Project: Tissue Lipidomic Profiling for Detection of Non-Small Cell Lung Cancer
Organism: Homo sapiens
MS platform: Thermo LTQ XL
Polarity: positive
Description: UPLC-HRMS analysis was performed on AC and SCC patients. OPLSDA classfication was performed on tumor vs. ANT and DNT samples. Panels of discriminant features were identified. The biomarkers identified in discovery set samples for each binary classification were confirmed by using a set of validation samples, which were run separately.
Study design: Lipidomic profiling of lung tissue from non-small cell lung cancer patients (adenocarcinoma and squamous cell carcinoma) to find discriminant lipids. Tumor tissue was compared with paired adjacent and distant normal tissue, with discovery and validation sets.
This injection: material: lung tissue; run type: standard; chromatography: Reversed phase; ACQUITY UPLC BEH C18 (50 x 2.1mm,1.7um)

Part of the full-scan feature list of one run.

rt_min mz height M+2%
9.76 548.5401 5.7e5 -
9.87 668.6548 5.1e5 -
10.07 430.4086 5.8e5 -
10.26 480.5140 1.8e6 6
10.52 565.5668 5.5e5 -
10.75 620.5587 6.2e5 -
11.09 758.2219 4.7e7 55
11.50 591.4960 1.2e7 9
11.50 1160.0021 8.0e5 31
11.56 607.4697 1.9e6 12
11.59 668.6547 1.4e6 12
11.61 792.6709 6.1e5 -
11.69 122.0814 6.2e6 -
11.87 258.1312 8.7e5 -
12.18 114.0917 3.9e6 -
12.42 624.6289 6.0e6 10
12.48 693.5637 1.3e6 13
12.58 144.9821 2.7e6 -
12.75 698.2548 1.2e6 46
12.87 647.4586 9.3e6 11
12.87 750.4069 1.7e6 52
12.87 773.3549 7.9e5 -
13.26 350.2665 5.7e5 -
13.30 508.5453 2.0e7 7
13.30 378.3341 1.3e6 -
13.30 566.5982 1.0e6 -
13.30 693.5633 1.0e6 -
13.30 530.5272 1.0e6 -
13.32 408.3083 5.7e5 -
13.34 415.3893 9.6e5 -
13.34 789.6687 9.0e5 -
13.34 796.6299 6.5e5 -
13.36 422.3030 6.9e6 -
13.36 428.3846 8.9e5 -
13.36 1068.7751 7.2e5 29
13.38 443.3940 1.0e6 -
13.38 593.5977 9.6e5 -
13.38 505.4211 9.2e5 -
13.38 434.3239 8.0e5 -
13.38 366.3729 7.3e5 -
